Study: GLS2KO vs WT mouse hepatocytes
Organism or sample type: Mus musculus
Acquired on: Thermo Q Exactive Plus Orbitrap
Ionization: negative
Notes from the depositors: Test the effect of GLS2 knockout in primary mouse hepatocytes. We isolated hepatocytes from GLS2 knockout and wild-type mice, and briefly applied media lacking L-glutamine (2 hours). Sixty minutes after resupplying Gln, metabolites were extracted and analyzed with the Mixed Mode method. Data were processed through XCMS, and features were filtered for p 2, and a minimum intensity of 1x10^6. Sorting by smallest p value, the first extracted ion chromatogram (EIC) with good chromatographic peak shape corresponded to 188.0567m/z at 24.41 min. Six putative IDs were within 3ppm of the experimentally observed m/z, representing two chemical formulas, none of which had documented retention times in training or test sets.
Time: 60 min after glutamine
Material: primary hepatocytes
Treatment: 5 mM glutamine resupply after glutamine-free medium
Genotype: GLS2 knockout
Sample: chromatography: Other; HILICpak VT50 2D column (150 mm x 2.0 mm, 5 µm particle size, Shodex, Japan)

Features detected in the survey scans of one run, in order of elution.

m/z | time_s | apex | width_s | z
100.961 | 2994 | 4.6e4 | 15 | -
126.885 | 2994 | 1.6e5 | 5 | -
415.960 | 2994 | 4.3e4 | 29 | -
126.952 | 2995 | 9.6e4 | 6 | -
126.876 | 2995 | 4.6e4 | 7 | -
448.651 | 2996 | 2.2e5 | 46 | -
126.925 | 2996 | 1.3e5 | 4 | -
360.715 | 2998 | 2.3e5 | 9 | -
126.886 | 2998 | 1.3e5 | 5 | -
126.876 | 2998 | 4.6e4 | 5 | -
362.715 | 3000 | 2.1e5 | 10 | -
127.254 | 3000 | 7.4e4 | 3 | -
126.557 | 3001 | 1.6e5 | 12 | -
85.005 | 3001 | 1.5e5 | 59 | -
102.056 | 3001 | 1.2e5 | 35 | -
126.925 | 3001 | 1.1e5 | 4 | -
144.067 | 3001 | 8.3e4 | 67 | -
119.035 | 3001 | 5.0e4 | 51 | -
126.885 | 3001 | 1.6e5 | 8 | -
126.214 | 3003 | 1.5e5 | 12 | -
126.926 | 3003 | 1.2e5 | 9 | -
340.903 | 3003 | 7.4e4 | 48 | -
126.920 | 3003 | 5.2e4 | 7 | -
126.935 | 3003 | 5.2e4 | 11 | -
330.809 | 3003 | 4.5e4 | 21 | -
328.514 | 3006 | 1.8e5 | 4 | -
342.569 | 3006 | 5.9e4 | 4 | -
327.300 | 3006 | 1.6e5 | 16 | -
127.254 | 3006 | 8.0e4 | 8 | -
126.952 | 3007 | 1.7e5 | 22 | -
127.602 | 3008 | 1.1e5 | 4 | -
126.884 | 3009 | 1.1e5 | 8 | -
302.994 | 3009 | 7.2e4 | 43 | -
129.019 | 3009 | 4.4e4 | 23 | -
380.898 | 3009 | 4.3e4 | 3 | -
126.935 | 3010 | 6.1e4 | 8 | -
127.602 | 3012 | 1.7e5 | 8 | -
228.994 | 3012 | 8.4e4 | 18 | -
126.875 | 3012 | 6.8e4 | 5 | -
126.214 | 3013 | 1.7e5 | 8 | -
126.858 | 3013 | 1.6e5 | 3 | -
126.859 | 3016 | 1.9e5 | 6 | -
126.951 | 3016 | 1.1e5 | 4 | -
226.831 | 3017 | 6.0e4 | 25 | -
128.960 | 3017 | 4.8e4 | 30 | -
126.925 | 3019 | 2.8e5 | 5 | -
127.255 | 3019 | 1.6e5 | 6 | -
156.031 | 3019 | 1.1e5 | 28 | -
327.822 | 3019 | 4.3e4 | 10 | -
327.825 | 3020 | 5.5e4 | 13 | -
325.042 | 3021 | 6.8e4 | 31 | -
327.990 | 3021 | 5.9e4 | 6 | -
330.810 | 3021 | 5.5e4 | 18 | -
327.300 | 3023 | 2.8e5 | 8 | -
127.254 | 3023 | 1.7e5 | 7 | -
98.849 | 3023 | 4.1e4 | 10 | -
337.740 | 3024 | 5.0e4 | 10 | -
126.926 | 3026 | 2.7e5 | 3 | -
126.557 | 3026 | 2.2e5 | 11 | -
327.304 | 3027 | 1.3e5 | 7 | -
101.025 | 3027 | 5.4e4 | 16 | -
314.895 | 3028 | 4.0e4 | 6 | -
126.884 | 3031 | 2.2e5 | 6 | -
126.934 | 3031 | 1.4e5 | 6 | -
194.893 | 3031 | 6.6e4 | 17 | -
128.960 | 3031 | 5.0e4 | 12 | -
328.514 | 3032 | 2.9e5 | 7 | -
172.911 | 3032 | 2.6e5 | 25 | -
888.625 | 3032 | 2.0e5 | 46 | -
830.997 | 3032 | 8.1e4 | 26 | -
673.852 | 3032 | 4.9e4 | 7 | -
165.020 | 3033 | 1.2e5 | 26 | -
127.610 | 3033 | 4.8e4 | 6 | -
342.920 | 3035 | 8.7e4 | 11 | -
330.812 | 3035 | 5.8e4 | 14 | -
329.914 | 3035 | 3.9e4 | 16 | -
134.049 | 3039 | 6.7e4 | 8 | -
370.958 | 3039 | 4.0e4 | 8 | -
126.886 | 3040 | 2.2e5 | 3 | -
126.876 | 3040 | 2.1e5 | 9 | -
126.870 | 3040 | 4.4e4 | 13 | -
126.812 | 3042 | 6.5e4 | 21 | -
645.819 | 3043 | 1.3e5 | 38 | -
702.842 | 3043 | 7.0e4 | 6 | -
343.902 | 3043 | 6.0e4 | 5 | -
355.252 | 3044 | 5.3e4 | 15 | -
126.557 | 3045 | 2.4e5 | 6 | -
341.277 | 3045 | 1.2e5 | 6 | -
325.043 | 3045 | 7.2e4 | 16 | -
379.956 | 3045 | 5.1e4 | 6 | -
330.809 | 3046 | 6.5e4 | 16 | -
253.810 | 3046 | 5.1e4 | 5 | -
127.015 | 3049 | 6.7e4 | 13 | -
129.020 | 3049 | 4.6e4 | 6 | -
126.935 | 3049 | 2.6e5 | 5 | -
327.989 | 3051 | 5.8e4 | 8 | -
102.020 | 3052 | 5.0e4 | 22 | -
117.020 | 3054 | 8.8e4 | 117 | -
126.559 | 3054 | 7.4e4 | 5 | -
328.514 | 3054 | 3.0e5 | 8 | -
127.602 | 3054 | 2.8e5 | 6 | -
298.808 | 3054 | 1.8e5 | 33 | -
328.905 | 3054 | 1.7e5 | 54 | -
126.558 | 3054 | 1.3e5 | 8 | -
342.569 | 3054 | 1.2e5 | 8 | -
343.902 | 3054 | 7.5e4 | 3 | -
134.049 | 3054 | 6.8e4 | 72 | -
127.015 | 3054 | 6.4e4 | 53 | -
356.625 | 3054 | 4.6e4 | 8 | -
529.867 | 3055 | 1.1e5 | 10 | -
210.867 | 3055 | 9.6e4 | 4 | -
194.893 | 3055 | 7.6e4 | 10 | -
381.474 | 3055 | 5.0e4 | 16 | -
379.955 | 3055 | 4.4e4 | 8 | -
328.519 | 3056 | 5.0e4 | 7 | -
126.967 | 3056 | 4.2e4 | 6 | -
472.846 | 3057 | 1.0e5 | 40 | -
89.025 | 3057 | 7.6e4 | 8 | -
325.044 | 3057 | 5.7e4 | 13 | -
385.913 | 3058 | 3.9e4 | 6 | -
126.859 | 3059 | 2.3e5 | 3 | -
126.858 | 3060 | 1.2e5 | 3 | -
116.036 | 3060 | 7.6e4 | 106 | -
448.650 | 3061 | 2.1e5 | 10 | 1
313.967 | 3062 | 1.4e5 | 12 | -
126.886 | 3062 | 1.1e5 | 3 | -
126.926 | 3063 | 9.2e4 | 8 | -
102.056 | 3064 | 1.2e5 | 9 | -
172.098 | 3065 | 2.5e5 | 12 | -
242.990 | 3065 | 1.1e5 | 43 | -
586.890 | 3065 | 1.7e5 | 29 | -
384.929 | 3065 | 9.6e4 | 27 | -
315.964 | 3065 | 4.9e4 | 13 | -
380.898 | 3065 | 4.2e4 | 31 | -
310.902 | 3066 | 9.5e4 | 65 | -
340.903 | 3066 | 8.1e4 | 142 | -
357.901 | 3068 | 6.2e4 | 43 | -
68.996 | 3071 | 5.4e4 | 7 | -
250.841 | 3071 | 4.8e4 | 49 | -
83.025 | 3072 | 1.2e5 | 16 | -
99.050 | 3072 | 5.9e4 | 9 | -
98.849 | 3072 | 5.6e4 | 8 | -
248.844 | 3073 | 1.5e5 | 48 | -
170.997 | 3073 | 5.9e4 | 22 | -
126.858 | 3074 | 8.1e4 | 7 | -
228.994 | 3077 | 3.0e5 | 84 | -
127.052 | 3077 | 2.3e5 | 3 | -
103.040 | 3077 | 1.2e5 | 53 | -
68.996 | 3077 | 6.2e4 | 9 | -
126.885 | 3079 | 1.7e5 | 5 | -
126.925 | 3079 | 1.5e5 | 3 | -
172.098 | 3080 | 2.9e5 | 18 | -
126.952 | 3080 | 9.4e4 | 53 | -
132.992 | 3080 | 6.6e4 | 91 | -
126.886 | 3082 | 1.2e5 | 7 | -
126.926 | 3082 | 1.2e5 | 8 | -
127.602 | 3082 | 9.1e4 | 15 | -
126.214 | 3082 | 8.9e4 | 6 | -
72.993 | 3082 | 8.3e4 | 22 | -
98.849 | 3082 | 6.2e4 | 7 | -
371.201 | 3082 | 3.9e4 | 5 | -
102.056 | 3083 | 2.0e5 | 19 | -
83.025 | 3083 | 1.7e5 | 10 | 1
360.716 | 3083 | 1.6e5 | 159 | -
126.885 | 3083 | 1.2e5 | 15 | -
126.926 | 3083 | 1.2e5 | 5 | -
101.025 | 3084 | 9.1e4 | 37 | -
126.884 | 3086 | 4.4e4 | 8 | -
126.952 | 3087 | 7.9e4 | 7 | -
127.603 | 3088 | 1.0e5 | 4 | -
126.214 | 3088 | 9.6e4 | 8 | -
100.961 | 3088 | 4.0e4 | 13 | -
83.025 | 3089 | 1.8e5 | 28 | -
89.025 | 3089 | 1.0e5 | 23 | -
99.050 | 3089 | 5.2e4 | 5 | -
98.849 | 3089 | 3.9e4 | 6 | -
119.035 | 3092 | 1.1e5 | 17 | -
72.993 | 3092 | 8.5e4 | 24 | -
127.602 | 3092 | 7.6e4 | 5 | -
100.004 | 3092 | 4.3e4 | 20 | -
92.026 | 3092 | 4.0e4 | 18 | -
318.738 | 3093 | 9.0e4 | 174 | -
128.960 | 3094 | 4.2e4 | 44 | -
362.715 | 3096 | 1.5e5 | 104 | -
126.859 | 3097 | 9.2e4 | 23 | -
183.992 | 3097 | 4.9e4 | 67 | -
126.760 | 3097 | 1.5e5 | 6 | -
68.996 | 3097 | 5.6e4 | 9 | -
127.052 | 3100 | 1.9e5 | 3 | -
78.919 | 3101 | 7.0e4 | 28 | -
126.925 | 3102 | 6.1e4 | 5 | -
80.917 | 3103 | 8.0e4 | 35 | -
100.961 | 3103 | 4.2e4 | 14 | -
126.859 | 3104 | 6.2e4 | 8 | -
99.050 | 3104 | 7.3e4 | 6 | -
505.989 | 3106 | 4.1e4 | 67 | 1
127.255 | 3108 | 4.8e4 | 7 | -
126.886 | 3110 | 1.2e5 | 4 | -
126.926 | 3110 | 1.1e5 | 4 | -
126.875 | 3110 | 4.0e4 | 5 | -
126.951 | 3110 | 5.7e4 | 4 | -
126.925 | 3111 | 1.2e5 | 7 | -
98.849 | 3111 | 4.6e4 | 13 | -
128.960 | 3111 | 4.3e4 | 45 | -
99.050 | 3111 | 4.1e4 | 9 | -
126.885 | 3113 | 1.1e5 | 4 | -
126.214 | 3113 | 8.8e4 | 8 | -
126.557 | 3113 | 6.2e4 | 6 | -
127.602 | 3114 | 9.0e4 | 17 | -
98.849 | 3114 | 7.8e4 | 6 | -
126.886 | 3116 | 8.4e4 | 9 | -
78.919 | 3117 | 9.3e4 | 10 | -
80.917 | 3118 | 1.0e5 | 16 | -
126.925 | 3118 | 8.4e4 | 8 | -
126.926 | 3118 | 4.0e4 | 6 | -
72.993 | 3120 | 9.0e4 | 5 | -
68.996 | 3120 | 4.3e4 | 6 | -
126.858 | 3121 | 7.6e4 | 8 | -
99.050 | 3123 | 9.9e4 | 4 | -
160.912 | 3124 | 4.4e4 | 141 | -
127.602 | 3124 | 6.9e4 | 12 | -
126.927 | 3124 | 4.9e4 | 6 | -
127.052 | 3128 | 2.0e5 | 6 | -
96.960 | 3129 | 1.2e5 | 11 | -
126.952 | 3129 | 8.0e4 | 9 | -
100.961 | 3129 | 4.8e4 | 26 | -
68.996 | 3130 | 4.7e4 | 4 | -
126.759 | 3130 | 2.4e5 | 9 | -
69.010 | 3130 | 9.7e4 | 58 | -
126.557 | 3130 | 7.6e4 | 10 | -
126.214 | 3130 | 7.2e4 | 13 | -
126.885 | 3132 | 7.2e4 | 9 | -
126.886 | 3133 | 4.4e4 | 4 | -
126.859 | 3135 | 9.0e4 | 6 | -
85.005 | 3136 | 1.3e5 | 59 | -
126.952 | 3136 | 6.9e4 | 7 | -
158.912 | 3136 | 4.9e4 | 154 | -
83.025 | 3137 | 2.7e5 | 50 | 1
116.935 | 3137 | 1.7e5 | 34 | -
96.960 | 3137 | 1.5e5 | 10 | -
72.993 | 3137 | 1.5e5 | 25 | -
89.025 | 3137 | 9.9e4 | 9 | -
126.951 | 3137 | 8.0e4 | 7 | -
123.902 | 3137 | 7.3e4 | 48 | -
218.966 | 3137 | 7.0e4 | 86 | -
68.996 | 3137 | 5.8e4 | 9 | -
162.882 | 3137 | 5.7e4 | 37 | -
134.895 | 3137 | 5.7e4 | 41 | -
126.924 | 3137 | 4.2e4 | 5 | -
259.005 | 3138 | 2.5e5 | 33 | -
134.047 | 3138 | 1.5e5 | 525 | -
126.885 | 3138 | 1.3e5 | 4 | -
69.010 | 3138 | 1.3e5 | 9 | -
127.602 | 3138 | 8.2e4 | 21 | -
190.885 | 3138 | 8.0e4 | 138 | -
126.214 | 3138 | 8.0e4 | 9 | -
279.998 | 3138 | 4.2e4 | 15 | -
227.831 | 3138 | 4.0e4 | 69 | -
126.927 | 3138 | 3.9e4 | 4 | -
126.924 | 3139 | 9.0e4 | 6 | -
126.886 | 3141 | 1.3e5 | 8 | -
98.849 | 3141 | 1.2e5 | 9 | -
74.942 | 3141 | 9.3e4 | 12 | -
99.050 | 3141 | 8.8e4 | 12 | -
371.201 | 3141 | 5.0e4 | 9 | -
100.843 | 3141 | 3.8e4 | 14 | -
127.255 | 3143 | 4.6e4 | 8 | -
76.012 | 3143 | 1.6e5 | 16 | -
72.993 | 3143 | 1.4e5 | 3 | -
96.960 | 3143 | 1.1e5 | 7 | -
240.995 | 3144 | 1.6e5 | 61 | -
126.925 | 3144 | 1.3e5 | 13 | -
75.075 | 3144 | 7.6e4 | 16 | -
68.996 | 3144 | 3.9e4 | 19 | -
126.885 | 3145 | 1.2e5 | 10 | -
126.213 | 3145 | 7.4e4 | 8 | -
72.993 | 3148 | 1.6e5 | 10 | -
85.005 | 3148 | 1.2e5 | 10 | -
127.602 | 3149 | 6.3e4 | 6 | -
126.884 | 3149 | 4.5e4 | 6 | -
126.213 | 3152 | 5.8e4 | 5 | -
126.759 | 3153 | 2.7e5 | 13 | -
126.859 | 3153 | 7.9e4 | 19 | -
127.602 | 3157 | 6.9e4 | 6 | -
126.214 | 3158 | 9.8e4 | 18 | -
345.975 | 3159 | 1.4e5 | 420 | -
96.960 | 3159 | 1.3e5 | 14 | -
72.993 | 3159 | 1.2e5 | 7 | -
413.945 | 3159 | 8.8e4 | 168 | -
316.022 | 3159 | 3.8e4 | 15 | -
74.942 | 3163 | 6.1e4 | 5 | -
127.254 | 3163 | 4.9e4 | 3 | -
100.961 | 3164 | 5.4e4 | 17 | -
96.960 | 3165 | 9.9e4 | 7 | -
98.849 | 3165 | 9.1e4 | 5 | -
83.025 | 3166 | 2.1e5 | 9 | -
116.935 | 3166 | 1.4e5 | 16 | -
69.010 | 3166 | 8.4e4 | 9 | -
126.952 | 3168 | 6.1e4 | 4 | -
126.885 | 3169 | 1.2e5 | 5 | -
126.884 | 3169 | 5.4e4 | 5 | -
126.925 | 3170 | 1.2e5 | 7 | -
126.951 | 3170 | 6.6e4 | 4 | -
126.557 | 3170 | 6.0e4 | 9 | -
127.603 | 3170 | 4.6e4 | 4 | -
415.960 | 3171 | 1.2e5 | 327 | -
126.858 | 3171 | 7.5e4 | 8 | -
112.052 | 3171 | 5.0e4 | 120 | -
72.993 | 3172 | 1.5e5 | 11 | -
126.885 | 3172 | 1.5e5 | 4 | -
127.052 | 3172 | 1.3e5 | 5 | -
96.960 | 3172 | 1.3e5 | 27 | -
98.849 | 3172 | 8.8e4 | 4 | -
99.050 | 3172 | 7.0e4 | 5 | -
74.942 | 3172 | 5.8e4 | 6 | -
328.942 | 3172 | 4.9e4 | 129 | -
75.075 | 3172 | 4.8e4 | 7 | -
126.926 | 3173 | 1.5e5 | 5 | -
85.005 | 3174 | 1.3e5 | 46 | -
69.010 | 3175 | 8.9e4 | 11 | -
126.925 | 3175 | 1.1e5 | 12 | -
76.012 | 3176 | 1.0e5 | 5 | -
126.858 | 3176 | 7.8e4 | 10 | -
102.056 | 3178 | 2.3e5 | 4 | -
126.213 | 3178 | 7.0e4 | 4 | -
72.993 | 3179 | 1.7e5 | 14 | -
126.885 | 3181 | 9.7e4 | 4 | -
127.602 | 3182 | 9.1e4 | 18 | -
126.214 | 3182 | 8.9e4 | 7 | -
126.760 | 3183 | 1.3e5 | 5 | -
126.951 | 3183 | 7.0e4 | 10 | -
126.760 | 3185 | 1.8e5 | 6 | -
75.075 | 3185 | 3.9e4 | 5 | -
69.010 | 3186 | 8.0e4 | 3 | -
126.952 | 3186 | 7.2e4 | 4 | -
126.557 | 3186 | 6.1e4 | 5 | -
100.961 | 3186 | 5.4e4 | 20 | -
127.255 | 3186 | 5.0e4 | 9 | -
126.214 | 3187 | 8.6e4 | 5 | -
126.858 | 3187 | 8.1e4 | 9 | -
116.935 | 3188 | 1.3e5 | 27 | -
126.951 | 3188 | 7.5e4 | 4 | -
98.849 | 3189 | 5.6e4 | 4 | -
83.025 | 3190 | 2.2e5 | 23 | -
76.012 | 3190 | 1.1e5 | 4 | -
99.050 | 3190 | 8.1e4 | 5 | -
126.952 | 3190 | 7.8e4 | 3 | -
74.942 | 3191 | 7.5e4 | 9 | -
98.848 | 3191 | 7.4e4 | 5 | -
126.884 | 3194 | 7.7e4 | 5 | -
98.849 | 3194 | 4.1e4 | 4 | -
126.557 | 3195 | 5.4e4 | 11 | 3
69.010 | 3197 | 8.7e4 | 18 | -
96.960 | 3198 | 1.1e5 | 7 | -
126.885 | 3198 | 9.3e4 | 5 | -
126.924 | 3198 | 6.9e4 | 5 | -
126.925 | 3199 | 1.2e5 | 10 | -
126.760 | 3201 | 1.8e5 | 4 | -
126.885 | 3201 | 1.6e5 | 7 | -
75.075 | 3201 | 9.0e4 | 4 | -
100.961 | 3201 | 4.7e4 | 4 | -
116.935 | 3201 | 1.2e5 | 8 | -
127.602 | 3201 | 8.7e4 | 5 | -
127.052 | 3202 | 1.1e5 | 3 | -
126.925 | 3202 | 1.0e5 | 14 | -
126.951 | 3202 | 6.4e4 | 4 | -
85.005 | 3204 | 1.4e5 | 58 | 1
69.010 | 3206 | 8.6e4 | 10 | -
126.951 | 3206 | 7.2e4 | 4 | -
126.214 | 3208 | 9.1e4 | 12 | -
126.885 | 3208 | 1.0e5 | 7 | -
100.961 | 3208 | 4.7e4 | 8 | -
116.072 | 3209 | 4.0e4 | 21 | -
127.255 | 3210 | 4.7e4 | 4 | -
126.886 | 3211 | 6.6e4 | 10 | -
126.557 | 3211 | 5.3e4 | 9 | -
126.859 | 3212 | 7.1e4 | 7 | -
117.020 | 3214 | 6.2e4 | 8 | -
98.849 | 3215 | 5.4e4 | 4 | -
74.943 | 3215 | 4.4e4 | 9 | -
99.050 | 3216 | 9.4e4 | 8 | -
75.075 | 3216 | 7.3e4 | 8 | -
372.667 | 3216 | 4.1e4 | 10 | -
72.993 | 3217 | 2.1e5 | 31 | -
89.025 | 3217 | 1.2e5 | 97 | -
98.848 | 3217 | 7.4e4 | 4 | -
74.942 | 3217 | 6.3e4 | 4 | -
112.986 | 3218 | 2.8e5 | 36 | -
119.035 | 3218 | 2.8e5 | 212 | 1
83.025 | 3218 | 2.6e5 | 37 | -
116.935 | 3218 | 1.4e5 | 120 | -
127.602 | 3218 | 1.1e5 | 9 | -
227.917 | 3218 | 4.5e4 | 44 | -
161.046 | 3218 | 4.3e4 | 184 | -
69.010 | 3219 | 9.0e4 | 26 | -
126.760 | 3220 | 2.1e5 | 9 | -
127.255 | 3220 | 4.3e4 | 5 | -
96.960 | 3222 | 1.3e5 | 25 | -
126.926 | 3222 | 7.1e4 | 4 | -
126.214 | 3222 | 5.2e4 | 5 | -
